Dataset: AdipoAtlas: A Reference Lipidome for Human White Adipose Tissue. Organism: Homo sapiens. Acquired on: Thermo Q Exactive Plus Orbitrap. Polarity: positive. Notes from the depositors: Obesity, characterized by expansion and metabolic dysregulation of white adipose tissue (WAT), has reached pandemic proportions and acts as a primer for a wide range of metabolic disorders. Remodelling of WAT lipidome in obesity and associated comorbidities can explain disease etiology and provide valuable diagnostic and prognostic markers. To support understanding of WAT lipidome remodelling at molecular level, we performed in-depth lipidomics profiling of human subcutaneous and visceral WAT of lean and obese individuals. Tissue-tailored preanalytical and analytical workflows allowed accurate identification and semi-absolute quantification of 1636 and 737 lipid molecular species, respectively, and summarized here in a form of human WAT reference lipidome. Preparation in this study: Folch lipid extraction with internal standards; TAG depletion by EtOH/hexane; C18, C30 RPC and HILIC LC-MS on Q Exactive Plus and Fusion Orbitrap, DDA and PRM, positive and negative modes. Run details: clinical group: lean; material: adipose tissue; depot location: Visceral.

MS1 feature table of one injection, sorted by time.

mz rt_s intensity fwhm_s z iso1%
247.130 789 2.5e5 26 - -
187.098 789 2.5e5 24 - -
158.093 789 5.2e5 108 - -
152.101 789 4.6e5 62 - -
243.136 789 4.2e5 52 - -
256.131 789 3.8e5 48 - -
222.135 789 3.2e5 105 - -
193.145 789 2.7e5 8 - -
242.115 789 2.4e5 10 - -
233.115 789 2.4e5 44 - -
276.196 795 2.4e5 9 - -
214.084 797 5.2e5 18 - -
214.095 799 4.1e5 10 - -
192.125 803 2.3e6 108 - -
167.129 803 1.8e6 107 - -
179.129 803 1.1e6 65 - -
152.118 803 9.5e5 107 - -
175.098 803 9.2e5 101 - -
181.109 803 7.6e5 107 - -
245.151 803 5.3e5 26 1 9
218.140 803 5.3e5 60 - -
191.129 803 5.2e5 26 - -
220.156 803 4.8e5 9 - -
183.124 803 4.5e5 96 - -
193.145 803 3.3e5 5 - -
184.108 803 2.8e5 103 - -
191.093 803 2.5e5 70 - -
224.114 803 2.3e5 31 - -
152.082 803 5.8e5 101 - -
162.103 803 3.2e5 82 - -
166.098 804 3.5e5 71 - -
214.109 805 2.8e5 24 - -
272.162 809 3.4e5 61 - -
214.109 809 3.0e5 12 - -
227.104 809 2.8e5 56 - -
164.082 809 2.4e5 43 - -
173.082 809 2.3e5 39 - -
214.085 811 4.6e5 12 - -
156.077 811 2.9e6 2 - -
153.077 811 1.6e6 2 - -
179.093 811 1.2e6 56 - -
170.027 811 3.9e5 165 - -
182.093 811 2.7e5 103 - -
165.114 813 2.8e6 8 - -
214.095 814 5.1e5 14 - -
193.145 814 3.0e5 12 - -
210.059 815 1.1e6 144 - -
165.114 820 2.8e6 17 - -
214.085 823 5.9e5 12 - -
214.095 823 4.5e5 17 - -
214.098 824 2.6e5 2 - -
199.039 833 2.1e6 24 - -
183.062 833 1.6e6 37 - -
162.969 833 8.2e5 20 - -
276.196 833 2.5e5 11 - -
165.051 836 1.8e6 20 - -
206.140 836 9.2e5 16 - -
214.095 838 4.3e5 9 - -
223.097 839 5.0e5 9 - -
201.072 841 1.2e6 31 - -
165.051 843 1.9e6 6 - -
175.098 843 6.8e5 12 - -
201.002 845 2.4e5 8 - -
214.095 847 3.8e5 8 - -
152.101 847 3.5e5 5 - -
176.023 847 9.7e5 31 - -
214.084 848 5.5e5 8 - -
276.196 849 2.3e5 11 - -
176.023 849 1.1e6 5 - -
214.085 849 4.9e5 7 - -
158.154 850 1.4e6 26 - -
233.915 850 2.4e5 46 - -
165.051 852 1.9e6 6 - -
201.072 852 1.3e6 24 - -
161.968 854 8.8e5 26 - -
177.055 855 9.2e5 8 - -
176.023 855 1.0e6 12 - -
214.085 855 4.6e5 6 - -
162.969 857 1.1e6 5 - -
214.095 858 5.3e5 12 - -
177.055 860 8.8e5 21 - -
391.284 860 2.6e5 200 - -
171.149 860 7.2e5 21 - -
199.039 861 2.7e6 35 - -
165.051 861 2.2e6 13 - -
183.062 861 2.2e6 24 - -
153.114 863 2.6e6 18 - -
202.994 863 1.7e6 60 - -
178.109 863 1.5e6 8 - -
245.151 863 2.7e5 11 - -
152.101 863 2.3e5 4 - -
214.095 867 4.0e5 11 - -
161.968 868 8.9e5 17 - -
223.097 868 5.2e5 8 - -
165.114 869 1.9e6 12 - -
154.134 869 2.3e5 4 - -
196.156 869 2.3e5 5 - -
165.051 870 1.6e6 3 - -
178.109 871 1.3e6 4 - -
152.101 871 2.7e5 8 - -
214.084 871 5.7e5 27 - -
201.072 872 1.3e6 4 - -
162.969 873 1.3e6 16 - -
214.095 873 4.9e5 20 - -
158.973 875 2.5e6 58 - -
201.002 875 2.3e5 16 - -
183.062 875 2.1e6 10 - -
201.072 876 1.3e6 5 - -
214.084 878 6.4e5 10 - -
223.097 880 5.2e5 13 - -
161.968 881 9.6e5 7 - -
218.010 881 4.1e5 47 - -
165.114 882 1.8e6 7 - -
201.072 883 1.3e6 7 - -
176.023 883 1.1e6 26 - -
165.051 885 2.0e6 14 - -
199.189 885 1.1e6 19 - -
165.051 888 2.3e6 6 - -
153.114 890 2.6e6 3 - -
165.114 890 1.8e6 13 - -
178.109 890 1.5e6 12 1 11
161.968 890 9.7e5 15 - -
204.125 890 7.6e5 17 1 14
152.118 890 5.3e5 10 - -
219.135 890 5.3e5 20 1 16
214.095 890 4.6e5 10 - -
218.140 890 3.1e5 4 - -
205.120 890 3.0e5 12 - -
163.098 890 2.7e6 11 - -
152.101 890 2.3e5 19 - -
175.098 891 5.4e5 17 - -
203.104 891 3.0e5 12 - -
201.002 891 2.4e5 3 - -
214.109 891 2.3e5 5 - -
202.994 892 1.8e6 8 - -
223.097 892 4.9e5 8 - -
162.969 893 1.2e6 7 - -
201.072 894 1.3e6 7 - -
178.109 894 1.1e6 6 - -
214.084 894 5.8e5 10 - -
153.114 895 2.1e6 8 - -
201.072 897 1.3e6 5 - -
165.051 900 2.0e6 3 - -
